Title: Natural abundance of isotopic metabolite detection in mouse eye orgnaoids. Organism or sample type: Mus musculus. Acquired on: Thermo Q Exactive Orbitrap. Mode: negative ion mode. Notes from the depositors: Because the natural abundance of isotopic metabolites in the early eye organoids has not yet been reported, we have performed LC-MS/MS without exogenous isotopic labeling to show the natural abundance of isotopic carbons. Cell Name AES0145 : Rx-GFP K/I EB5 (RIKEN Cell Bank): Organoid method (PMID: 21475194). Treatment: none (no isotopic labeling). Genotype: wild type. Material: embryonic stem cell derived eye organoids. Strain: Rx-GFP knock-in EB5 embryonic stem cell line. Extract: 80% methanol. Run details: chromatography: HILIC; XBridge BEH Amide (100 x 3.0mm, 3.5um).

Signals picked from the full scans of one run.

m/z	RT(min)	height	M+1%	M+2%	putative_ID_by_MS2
149.0454	8.95	1.3e6	-	-
89.1132	8.95	1.3e6	-	-
89.0023	8.98	1.6e6	-	-
89.0470	9.04	1.4e6	-	-
245.0429	9.06	4.5e6	5	2
91.0510	9.06	2.8e6	-	-
131.0348	9.06	1.7e6	-	-
90.0282	9.09	1.4e7	-	-
71.0139	9.09	4.7e6	-	-
89.0032	9.09	1.1e6	6	-
165.0404	9.14	9.3e5	-	-
265.0826	9.17	1.1e6	16	-
89.0248	9.25	3.6e8	-	-
120.0123	9.25	2.9e6	6	9
71.0139	9.25	1.9e6	-	-
120.0124	9.31	6.8e6	2	4
300.0758	9.31	1.8e6	9	-
92.0350	9.33	4.1e7	0	-
281.1076	9.33	1.5e6	13	-
89.0473	9.33	1.4e6	-	-
145.0142	9.39	1.0e6	-	-	C5H5O5-
195.0509	9.41	1.1e6	8	-
263.0970	9.44	1.0e7	11	4
92.0350	9.47	3.4e7	-	-
90.0283	9.47	1.0e7	-	-
88.0409	9.50	1.7e7	-	-
187.0014	9.50	4.3e6	5	-
89.0028	9.50	1.0e6	-	-
120.0124	9.52	3.2e6	-	-
352.9450	9.52	2.4e6	12	-
89.0480	9.52	1.1e6	-	-
92.0350	9.55	3.1e7	-	-
89.0277	9.55	1.6e6	-	-
156.9908	9.58	5.6e7	4	7
132.9463	9.58	1.0e6	-	-
254.9676	9.60	2.0e6	7	-
205.9894	9.63	1.3e6	4	-
450.9220	9.63	1.0e6	-	-
186.0174	9.66	2.6e6	-	-
74.0248	9.71	3.3e6	-	-
